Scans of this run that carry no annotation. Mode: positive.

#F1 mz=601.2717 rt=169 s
599.5422;4226
599.3021;5775
548.2615;2300
535.0584;2217
509.2692;3054
503.2465;6735
437.2340;4560
393.2498;2217
393.2068;8116
379.0260;2176
371.2264;3222
349.2314;5103
349.1787;4686
311.0680;3639
309.1501;3473
309.1430;2300
293.1315;2343
293.0587;2928
292.0105;2259
278.0862;3305
277.0898;9999
275.0753;4517
273.0686;2385
257.0441;2259
228.1616;2176
188.1012;2300
180.0751;2468
177.1180;2176

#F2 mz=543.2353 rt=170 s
511.2492;1050
507.4880;306
438.2372;2397
437.2963;367
437.2364;9999
394.2106;966
393.2100;5471
307.2230;337
275.2046;604
236.1412;302
147.1145;385

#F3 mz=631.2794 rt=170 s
629.3123;3447
614.3854;1707
600.3123;2142
599.3137;2763
545.2611;2266
527.2931;2266
526.2913;2763
525.2885;7516
501.2224;2919
482.2688;6023
481.2641;9466
438.2334;1677
416.1091;1677
391.2122;2142
379.2469;1862
350.9156;1707
346.0087;2111
329.1144;2018
327.1114;1987
313.1844;1738
302.0759;1707
277.0882;9999
269.0880;1770
263.1543;2174
255.1113;2174
251.0372;1614
206.9994;3818
179.1524;1862

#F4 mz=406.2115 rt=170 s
365.3069;368
361.0937;399
356.1385;383
354.0462;368
353.6569;399
346.0790;360
321.6893;422
310.1527;613
302.1411;406
285.1565;406
285.1017;391
284.1823;1327
283.1756;9999
264.1268;552
256.9931;368
235.0844;376
228.0685;429
225.1210;360
217.0324;583
208.0916;368
199.0721;399
195.1208;675
177.1124;713
135.0491;521
134.9913;360
133.0847;537
112.0472;437
107.0500;644

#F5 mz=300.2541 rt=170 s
298.0843;4723
297.0511;4813
293.1338;8520
293.0759;6295
292.1296;4906
281.9220;5462
257.1366;5462
253.1066;5093
251.0977;4813
249.1273;7408
240.9717;5183
235.1285;6945
231.0744;5000
227.1054;9999
223.0954;4723
217.0353;4906
195.1236;8147
193.0844;4906
175.1084;4630
166.9456;4537
162.9690;5000
156.0333;4813
147.1193;5000
140.1412;7221
134.0519;4537
120.9742;5000
119.0516;4813
70.0936;5093

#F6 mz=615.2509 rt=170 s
613.3215;9999
603.2695;4042
549.3011;4262
533.2512;4337
531.2376;8233
531.1854;4116
482.2692;4042
481.2645;6029
413.0906;3821
411.2081;4042
357.1343;3896
349.1870;6908
331.1695;4191
324.1552;3750
316.1529;3750
306.9162;4262
291.1136;6762
287.1852;4262
278.0932;6983
277.1281;5146
277.0900;9924
244.1615;3750
198.1383;3675
197.9059;3896
197.0893;4042
182.1102;4412
157.0367;3970
147.0445;3821

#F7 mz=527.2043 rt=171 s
525.2644;9999
525.1852;2224
504.0741;1632
493.2013;2106
473.2213;1632
471.1890;2314
455.2304;2255
438.2876;1898
423.2096;2403
400.9272;1632
394.2113;1780
393.2112;8041
387.1072;2047
349.1855;5369
330.1564;1780
275.2043;2284
263.1058;1869
243.1272;1810
219.1187;1572
206.0643;1542
191.1097;1632
181.1207;1542
160.0608;1721
157.1065;1602
151.0577;1692
141.0574;1750
137.9224;1572
121.1034;1572

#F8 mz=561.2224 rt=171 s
559.2490;4918
558.2913;1899
557.3188;977
529.2593;1302
528.4988;1628
512.2606;1302
506.8342;977
498.5094;1139
459.2784;1809
459.2159;1790
419.1344;977
381.2140;995
371.2273;1194
366.0754;1194
350.1898;2549
349.1814;9999
327.1192;1880
307.2268;1121
305.1572;2803
301.1984;1609
299.1501;1718
276.2015;1211
252.0565;958
204.0497;958
149.1366;1121
141.0763;1031
127.0386;1013
105.0755;1067

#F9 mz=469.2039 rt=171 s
467.2236;7202
462.8380;1694
458.1409;1638
450.1645;2175
431.3052;1582
430.2914;3136
424.2033;1948
423.1964;4602
413.2901;3447
412.2864;5337
391.0769;1554
387.1266;2797
375.1811;1610
365.1526;2345
355.7067;1948
349.1844;2881
337.2571;2542
305.1562;9999
298.0361;1666
275.2430;1610
261.1307;7062
259.1155;2119
228.0744;1666
217.1025;1780
199.2068;1582
158.0882;1780
152.1258;1694
143.0781;1694

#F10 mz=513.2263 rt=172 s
511.2503;3473
510.6941;1435
510.2856;1250
470.9729;1459
470.2133;1412
467.2299;4120
452.1044;1181
420.1820;1296
407.1868;1227
396.6910;1389
393.2101;4144
379.1887;1181
354.1322;1620
350.1841;2500
349.1837;6273
347.1672;1991
331.1658;1227
324.1530;1273
309.1501;1853
305.1577;9999
284.1801;1389
283.1747;2385
259.1123;1481
213.0896;1574
211.0991;1227
177.0518;1320
133.0791;1181
106.8658;1528

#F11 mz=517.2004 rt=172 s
515.2297;3597
514.7447;740
514.2668;2130
498.9848;663
435.2640;689
411.1353;830
409.1725;1288
380.9109;906
379.1905;676
350.1827;1314
346.2455;727
332.1437;753
327.9147;740
327.2022;714
321.1369;1046
309.1492;1110
306.1654;868
305.1575;9999
302.9860;868
291.1644;842
270.0648;740
261.1395;1110
248.0875;651
241.1770;1519
229.0521;753
210.0624;663
209.1578;651
140.0689;663

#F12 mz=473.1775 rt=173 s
471.2577;995
471.1961;1849
470.2464;1191
467.1072;672
438.1916;700
438.1416;658
419.7049;728
383.2262;714
380.1376;686
332.3146;771
319.0678;897
310.1491;1023
309.1418;1457
307.0381;700
299.0090;658
291.1949;728
273.0586;897
263.1380;658
262.1351;1121
261.1320;9999
257.9860;799
244.9736;771
243.0899;757
222.2580;742
202.0738;700
135.0791;672
133.0883;1023
132.0870;742

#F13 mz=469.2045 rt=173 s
467.2263;3027
467.1381;4015
448.3069;1435
435.1379;1547
432.2925;1413
431.2963;2242
430.2943;3050
424.2052;2130
414.2852;1793
413.2892;2802
412.2828;7914
369.6973;1300
363.1610;1457
350.1819;2914
349.1844;5248
337.2502;2511
320.0638;1368
316.6589;1345
313.1244;1323
309.1418;3116
305.1588;5360
291.3342;1278
261.1317;9999
247.1085;1323
223.1518;1300
158.0831;1323
157.1010;1413
156.0407;1390

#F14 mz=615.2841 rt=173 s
613.3234;9999
612.8104;2415
612.3081;5345
612.2581;3277
599.6873;2673
583.3108;2457
571.2672;3838
570.2761;2586
569.2557;3579
437.2338;3448
397.1786;2329
393.2169;2932
381.1903;2415
369.1733;2586
349.1832;2285
331.1572;3060
311.0784;2673
309.1617;2544
297.1332;2415
278.0894;3794
277.0894;3882
262.0932;2285
230.0711;2329
227.1197;2673
201.0873;2285
201.0055;2371
191.0134;2500
140.9888;2329

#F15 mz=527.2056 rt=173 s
525.2668;9999
525.1426;767
524.3112;555
509.2990;617
495.2513;1797
483.2205;951
455.2218;1128
394.2092;713
393.2050;1815
367.2465;890
362.1796;529
349.1799;846
347.1674;740
335.1406;573
315.1399;705
309.1476;749
304.1405;493
291.1169;661
283.1896;581
275.2035;784
221.1558;581
217.0675;502
215.0855;529
211.0682;485
204.0553;485
167.0664;546
145.0461;617
133.1067;617

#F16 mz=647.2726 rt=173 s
645.3467;7812
644.3185;1159
644.2169;1202
617.2862;1373
603.3056;1588
602.2958;1888
601.2863;1373
600.3647;1223
553.3049;1330
545.2745;2661
543.3383;1159
531.2714;1953
515.2396;1545
502.2572;1888
501.2282;1352
499.2382;1438
438.2344;1244
437.2344;9999
406.1825;1159
395.1705;1202
393.2087;2424
345.1614;1308
321.1255;1223
319.1460;1416
310.0299;1159
277.1024;1159
229.0681;2683
143.0313;3369

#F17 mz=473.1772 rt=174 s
471.2419;529
471.1989;842
470.2481;1057
464.2602;454
453.3363;438
416.1900;454
365.6528;470
364.2425;429
361.1842;438
357.0664;495
350.1837;578
325.0957;454
309.1486;1593
263.1357;578
262.1315;1544
261.1303;9999
259.0801;438
257.2035;462
256.7920;479
241.1763;487
232.0917;421
227.0927;429
217.1040;561
215.0843;421
184.0918;438
170.0943;520
159.0101;454
141.0573;438

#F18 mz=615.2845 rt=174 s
613.3140;9999
612.3022;3358
545.2537;3280
537.3482;1446
518.2590;1679
517.2620;4029
513.3550;1576
481.2640;3229
465.7234;1421
449.7000;1395
434.2060;1576
423.2006;1705
409.6598;1524
360.4207;1782
349.1798;1627
303.1453;1368
293.0540;1601
277.0937;2893
276.0778;1834
275.0720;6897
264.0619;1446
261.1327;1421
261.0955;1368
229.0761;1368
206.0899;1498
173.0474;1368
164.0656;1601
158.0806;1472

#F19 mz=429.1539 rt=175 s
427.1776;1545
426.2148;2067
412.2756;1321
411.1918;1117
389.1897;912
383.2700;1080
355.1140;1024
339.1963;1992
323.1506;931
311.1522;949
310.1505;2699
309.1463;2272
308.1514;1248
305.1553;987
293.2291;968
293.0519;1173
269.1707;1471
234.0877;1024
217.1040;9999
216.1011;1061
201.1635;1024
177.0862;1043
177.0094;912
167.0870;1043
163.1113;894
143.0662;949
131.0753;1080
121.0968;912

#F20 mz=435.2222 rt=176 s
433.1608;5646
425.1279;6019
417.1843;4166
401.1303;4166
397.1747;7313
395.1587;5370
392.1661;4723
373.0835;5093
346.1641;5000
330.1129;4536
316.1523;6573
309.1486;6112
309.1057;4353
305.1547;8612
303.1202;5000
275.2034;4816
261.1320;9999
255.0381;4536
253.1413;4906
241.1145;4446
229.0882;4536
215.0844;4353
212.0630;4166
211.1280;5186
143.0853;4073
105.0327;4166
98.9773;4166
93.0801;4259

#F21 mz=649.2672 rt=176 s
647.3081;1100
646.3446;1222
645.3437;468
617.2896;554
605.0644;476
601.2871;572
483.2207;763
442.6934;554
439.2527;667
438.2861;502
438.2378;2139
437.2355;9999
418.2997;459
399.2861;476
393.2063;1569
350.1852;476
346.0123;494
337.0872;459
309.1452;459
307.2253;962
301.1996;841
293.0564;520
269.9569;494
251.0422;450
229.0672;910
209.1550;459
141.9450;511
137.0730;468

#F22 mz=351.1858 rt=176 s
349.1980;8850
349.1251;5517
333.1268;6209
328.1293;6094
310.1499;9999
309.1518;6209
303.1990;6320
291.1848;5978
289.1747;5747
279.0733;5747
278.0828;7128
275.1143;5632
267.0127;6551
263.9779;5863
260.1127;6781
237.1114;7469
205.1227;6320
202.1440;6094
196.1403;5401
191.0189;5632
189.0904;7931
172.1195;5401
170.0088;5401
161.0946;6435
159.0805;5747
159.0052;6320
156.0283;5401
119.0950;6209

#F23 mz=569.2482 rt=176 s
567.3328;9999
567.2769;4889
549.2030;1765
492.1676;1801
490.1786;1985
452.2578;1912
447.1214;1765
423.1731;1985
407.0864;2243
404.7131;2096
397.1879;1912
393.2135;2536
345.3057;1948
329.6575;2316
319.2349;1912
312.1779;1728
301.1422;1765
296.1103;1912
285.2406;1876
277.0948;3640
267.1038;2059
263.1251;2059
255.1112;1876
251.0904;1765
249.0800;2132
192.2392;1801
133.0631;1876
119.0494;1948

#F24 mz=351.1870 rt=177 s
349.1957;9999
349.1246;3844
323.1339;6013
315.0748;3706
311.1525;3567
310.1486;7763
309.1377;9722
293.0562;4756
276.1286;3496
275.1672;3777
268.1391;3915
255.0883;3567
247.0946;3635
243.1210;3635
225.1151;4057
221.1357;4196
207.0768;3427
185.1166;3986
183.0351;3777
181.1046;3706
158.0632;4266
157.0841;3706
149.0599;4405
148.0766;3356
146.1049;3496
137.0973;4196
131.0827;3777
123.0822;3844

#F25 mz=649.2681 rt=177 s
647.3187;1028
647.2728;1207
646.3457;1521
642.1550;567
617.2852;661
608.1866;672
565.1255;556
545.4143;588
544.2782;735
543.2849;819
439.2517;598
438.2395;2980
437.2351;9999
424.1931;735
423.1962;672
416.7670;556
411.1395;535
395.1668;535
394.2089;535
393.2076;1858
347.2165;546
309.1467;787
282.1761;556
275.2003;588
255.1431;546
243.1179;546
191.0905;588
181.0564;556

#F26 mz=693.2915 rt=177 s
691.3248;2438
690.3871;1789
645.3156;1450
556.2767;1511
554.7384;1419
519.7729;1511
516.2585;1852
507.6725;1696
483.7197;1480
482.2678;7373
481.2611;9999
478.1602;1665
437.2298;6322
408.1713;1727
403.2095;1450
398.7070;1696
397.1629;1450
385.1600;1480
375.1427;1480
366.0756;1852
356.1123;1511
349.1886;1419
331.2275;1820
295.2567;1450
279.1325;1542
233.0164;1419
223.0271;1573
160.0785;1696

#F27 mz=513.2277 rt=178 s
511.2469;1410
510.2771;1156
510.2331;943
501.7536;649
481.2354;700
467.2245;1714
423.1936;527
416.1294;639
411.2016;527
410.2450;568
394.2094;690
393.2079;3398
390.1748;791
367.1682;690
348.1997;558
347.1682;933
342.1184;578
325.1390;527
306.1591;1288
305.1572;9999
303.1524;537
283.1751;994
261.1291;1136
243.1179;781
225.1389;639
213.0889;578
194.0727;527
165.0561;588

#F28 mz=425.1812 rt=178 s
425.1794;8860
423.1943;7251
413.0865;2745
385.1911;2693
380.1715;2538
379.1726;5801
363.1081;2641
360.1263;2745
343.1497;3211
335.1418;3107
316.1564;3470
309.1455;6059
305.1562;9999
295.1985;2797
293.1348;2538
285.0848;2538
277.0949;2745
269.1435;2538
269.0978;2693
259.1316;2590
252.0882;3004
251.0908;2641
242.0951;2538
217.1056;6940
190.0877;2797
153.0944;2693
131.0486;2538
99.0790;2486

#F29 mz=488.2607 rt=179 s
486.2350;5499
485.7309;3892
471.2840;4123
470.2835;5421
432.2803;3818
414.2670;7177
409.1366;3971
405.1176;3741
382.2521;3818
379.6771;3818
366.1682;5268
364.1440;3741
331.1659;4504
316.1600;4198
315.1277;4045
311.1347;4582
310.1387;4962
309.1425;3818
297.1333;3741
267.1201;3741
262.1288;4888
261.1321;9999
187.0384;3892
177.0783;3741
174.0883;4045
173.0606;3892
165.0638;5421
163.0351;4735

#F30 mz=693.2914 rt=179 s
690.3347;1941
689.3661;1794
661.3178;4914
647.2984;1441
591.6597;1471
589.3290;1559
540.2122;1382
533.2373;2000
488.2919;1412
482.2901;1501
481.2602;9999
467.3268;1412
439.2712;1618
438.2459;3206
437.2966;1412
437.2375;2676
383.0968;1764
379.2042;1441
349.1880;1441
295.0652;1736
278.1161;1588
265.1172;1647
262.1062;1471
233.0781;1824
226.9489;1441
217.1555;1382
173.0972;1501
140.1419;1382

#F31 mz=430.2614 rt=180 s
428.2798;2173
428.2211;3261
413.2904;1576
412.2904;5191
411.2283;1522
392.1150;1983
352.2663;1711
351.1265;1522
337.2537;3016
330.1600;1467
320.1566;1603
316.6591;1821
316.1515;5897
314.1148;1766
311.1032;1522
310.1577;2173
309.1443;2364
303.1282;1711
277.1314;1848
267.0941;1631
239.1781;1793
239.1074;1494
218.1068;2093
217.1076;9999
159.1207;1522
157.0990;1549
147.0823;2010
107.0881;1549

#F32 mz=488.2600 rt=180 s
486.1799;3493
485.2812;3062
485.2393;3587
471.2874;4161
470.2910;6316
452.2717;4354
448.3090;2584
443.2506;2440
442.7271;2537
430.2948;3779
414.2655;3205
413.3228;2680
413.2649;8895
412.2834;3922
406.1837;2680
404.2050;2584
376.2381;2440
337.2457;3254
316.6627;2584
310.1528;2680
293.1406;2823
293.0532;2919
291.3445;2344
261.1333;9999
257.1135;3732
217.0999;3348
200.1517;2823
175.0953;2344

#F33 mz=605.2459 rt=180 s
603.4489;452
603.3323;7128
602.3231;3062
601.3162;526
574.2717;627
573.2696;1135
517.1133;572
510.2852;470
499.2531;720
485.8008;535
485.2878;867
456.2314;1098
447.0122;526
395.2219;517
394.2131;2842
393.2097;9999
369.1949;517
352.2737;461
350.1803;765
349.1863;2961
316.1565;1319
311.0540;480
290.2248;452
273.1114;480
261.1407;452
255.1941;554
225.0494;507
123.0271;470

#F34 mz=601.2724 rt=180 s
599.3016;1377
598.2871;1099
573.2642;2027
512.2549;820
504.2659;1037
503.2488;913
499.2552;1531
488.3059;1254
481.2586;1238
455.2180;1145
430.3009;867
394.2125;1439
393.2126;9999
391.2093;1022
371.2261;1238
361.1051;913
349.1815;2197
347.1673;1207
347.1302;928
334.2001;944
305.1610;1531
277.0917;928
275.0719;1531
273.0226;913
265.1229;835
261.1246;820
169.1071;805
96.0815;882

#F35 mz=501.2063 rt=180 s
499.3230;489
499.2534;2737
486.2554;451
458.1794;461
412.1586;451
393.2079;1834
381.6727;461
381.0887;498
348.1849;442
322.1285;508
316.1552;1167
296.0710;498
281.1174;536
277.0983;687
269.0881;555
266.1757;724
263.1769;536
263.1349;423
262.1345;2710
261.1312;9999
240.1053;451
212.1326;433
205.0373;423
202.1243;517
176.0498;498
163.1113;498
155.0677;564
133.0838;442

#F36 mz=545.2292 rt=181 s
543.2778;1067
498.9942;321
438.2482;352
437.2437;558
381.2605;677
367.2531;432
316.1554;482
307.1611;352
306.1627;1332
305.1571;9999
275.2014;651
265.0948;402
261.1334;352
233.0327;337
171.1016;344
133.1027;359

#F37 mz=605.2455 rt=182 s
603.3317;2822
603.2793;597
602.3223;1854
573.2672;978
504.2576;608
500.2547;659
499.2522;1905
480.7747;536
455.2205;865
455.1266;721
400.6844;546
395.2145;906
394.2161;3244
393.2092;9999
380.2243;587
371.1492;587
349.1821;669
341.0521;556
316.1610;525
311.0659;546
305.1862;597
301.2034;608
277.0861;700
275.2045;546
261.1347;1328
255.1959;1019
228.1167;577
177.1287;752

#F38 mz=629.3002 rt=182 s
627.3267;4641
626.2827;718
610.3283;619
608.7906;596
601.3458;619
601.1311;652
596.3032;630
595.3039;1138
559.2672;663
532.2824;807
531.2770;950
515.7253;607
482.2727;718
481.2607;884
437.2336;1005
394.2093;718
393.2088;9999
371.2314;696
371.1415;685
349.1748;652
316.1496;862
277.0895;773
276.0797;784
275.0744;1105
263.1383;630
191.0576;586
183.1214;575
183.0217;807

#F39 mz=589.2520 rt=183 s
587.3512;578
587.2920;445
586.2877;584
411.1923;417
351.1837;633
350.1874;1760
349.1839;9999
339.2565;1238
321.2422;856
316.1546;773
307.2265;1127
305.1601;668
301.2061;494
289.2161;1148
277.0905;522
275.2022;1726
263.2038;487
263.0479;431
255.1076;1363
247.2058;584
241.1816;1489
211.1687;404
209.1572;557
185.1194;724
163.0598;1072
159.1165;842
145.0507;598
107.0882;438

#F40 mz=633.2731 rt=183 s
631.3504;2929
631.3168;2322
630.3530;6542
629.3626;3000
612.3160;574
609.8026;797
513.2205;774
509.1624;633
500.1774;563
499.2622;610
480.3303;563
449.1523;563
431.0652;633
395.2185;738
394.2124;3820
393.2104;9999
378.2667;633
331.1671;551
323.6591;598
323.1581;750
322.2430;574
316.6583;1852
311.1139;551
305.1585;563
279.0662;774
238.1362;574
209.0660;598
116.9033;657

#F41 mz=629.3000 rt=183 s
627.3307;3054
627.2183;983
596.3060;1750
595.3101;2018
587.2638;1143
557.2913;928
555.3623;964
537.3033;1732
531.2742;1589
499.2369;1321
481.2628;1054
475.2670;1000
473.2086;1018
437.2382;1983
428.1986;928
394.2123;1965
393.2100;9999
391.0718;983
378.2635;928
337.0657;1054
309.0891;983
293.1374;964
277.0880;1750
275.2004;1482
275.0767;1965
255.1083;1393
173.8023;928
119.0886;964

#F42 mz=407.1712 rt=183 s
405.2259;3064
395.6973;3007
393.2469;3584
388.2147;2776
382.1902;2892
375.1776;3874
366.1516;2833
342.1260;3179
331.0539;3179
331.0286;2659
318.1518;2892
316.6558;3007
306.1987;2659
300.1390;2717
295.0791;3353
283.9975;2717
279.0662;2833
262.1320;2717
261.1305;5204
257.1241;2833
254.0605;3469
237.1349;3353
217.1035;9999
213.1134;3123
191.1420;3297
171.0653;3412
167.1052;2659
95.0855;3238

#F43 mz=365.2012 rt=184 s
363.1783;9999
343.1464;1234
342.1261;1389
323.6679;2674
323.1689;1286
316.1551;1569
309.1446;1208
309.0326;1517
300.1390;2288
293.0625;1749
275.1989;3805
269.1064;1286
261.1414;1465
259.1094;1311
257.1879;1208
249.2467;1851
234.9961;1337
213.1164;1286
209.9301;1286
204.9235;1440
204.1523;1260
200.0927;1440
196.9415;1286
187.1175;1465
183.1053;1337
166.8481;1234
163.1445;1260
107.0491;2340

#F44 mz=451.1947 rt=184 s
443.7831;1518
423.2063;2818
410.1802;1328
384.2119;1328
366.2738;1437
364.1405;1437
358.1394;1464
357.1534;1518
350.1372;1464
343.0911;1599
335.1250;1328
328.1350;1328
324.0996;1328
305.1536;2142
262.1338;1409
261.1317;9999
239.1472;2060
219.1248;1490
215.0875;2142
207.1055;1355
199.0986;2222
195.1373;1464
186.0927;2005
171.0584;1328
147.0793;1383
123.1155;1734
117.0755;1490
111.0385;1437

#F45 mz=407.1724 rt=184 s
405.2181;9999
405.1460;5397
404.6575;4248
389.2481;4425
386.1489;4071
342.1334;4512
335.0594;4335
323.1741;4248
300.7668;5130
294.1397;4689
287.0371;3981
274.1353;4599
261.1331;7521
249.0018;4248
237.1301;4071
233.0753;4248
230.0080;4512
217.1060;6900
216.0838;4953
202.0255;4335
195.1250;4335
189.0441;4335
181.0432;3981
175.0164;4158
172.1171;4071
166.0522;4335
155.0696;6723
107.0540;5043

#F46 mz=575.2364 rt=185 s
573.2609;3026
572.3105;3805
571.2969;1440
529.2373;4322
529.0005;1498
525.1995;1412
496.5482;1643
395.2620;1440
371.0956;1786
349.1833;9999
339.0560;1527
331.1879;1844
327.1517;1440
323.1617;1354
318.2299;2074
316.2275;1354
316.1497;1700
307.2337;1383
305.1545;3313
293.0489;2650
277.0886;1470
261.1334;2161
224.2145;1412
184.0570;1470
179.0726;1585
161.0620;1786
147.0825;2968
119.0821;1440

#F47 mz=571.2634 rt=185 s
569.2955;9999
555.7094;2236
552.1829;1941
529.2413;3629
511.2660;2025
469.0839;3122
453.1930;2025
362.0854;2278
349.1845;8098
344.0980;1898
332.2353;2320
329.1595;5187
327.0545;2278
323.6681;1983
311.0728;1856
307.2267;2066
305.1540;2994
302.1487;1941
287.2596;2278
285.8550;1941
277.0920;3331
247.1276;2699
242.0953;1898
226.0358;2193
188.1560;2025
182.1238;2025
173.1053;1856
161.0948;1983

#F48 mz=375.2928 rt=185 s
373.1984;507
340.2847;323
306.6865;361
304.2485;302
272.2505;405
271.2465;1423
270.2429;9999
239.1599;372
226.2189;842
199.0723;323
186.0086;302
149.1320;313

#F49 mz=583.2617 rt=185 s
581.3032;3659
580.2552;2189
560.7259;3131
551.2797;4752
546.2141;1962
511.2405;2189
504.2734;2603
468.2569;1962
468.2225;2189
467.2327;1962
437.2318;3774
423.2105;1849
411.2327;1887
398.1831;1925
395.2186;1849
393.2073;9999
349.1824;2491
334.1532;2189
326.1772;1925
309.1493;2376
276.0694;2754
257.1114;1887
247.1120;1811
233.1725;2076
231.1775;1925
216.1044;2603
159.0029;1962
154.0810;1962

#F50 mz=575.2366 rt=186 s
573.2722;5174
544.6619;1838
533.3391;1588
528.4882;1807
526.1943;1558
497.2314;2087
481.2375;1495
437.2264;1495
420.1337;1776
379.1674;1620
358.0566;1495
350.1871;2398
349.1834;9999
348.9840;1527
342.1335;1495
307.1641;1683
305.1546;1931
289.1837;1495
277.0904;1620
275.0817;1714
236.1323;1620
232.1194;1620
210.8653;1588
159.0807;1620
158.1034;1495
154.9963;1527
143.1069;1588
135.1140;2025

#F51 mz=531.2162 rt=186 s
529.2367;2634
528.3219;1796
472.0840;1497
437.2514;1467
434.1280;1526
408.1998;1526
400.2704;1586
393.2234;1826
335.1688;1526
331.2749;1617
331.2314;1856
323.1654;1377
323.1189;1437
317.1554;1556
306.1619;3261
305.1588;9999
301.1431;1526
295.2023;1437
293.1648;1526
261.1362;1976
236.1506;2873
223.0808;1377
217.1177;1437
206.9796;1676
199.0695;1556
187.8365;1406
171.1187;1556
133.0905;1497

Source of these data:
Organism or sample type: Cyanobacteria
MS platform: maXis
Preparation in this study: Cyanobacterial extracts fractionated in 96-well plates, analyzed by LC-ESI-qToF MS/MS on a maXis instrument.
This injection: method: LC-ESI-qToF MS/MS, maXis
Project: Cyanobacteria
Accession: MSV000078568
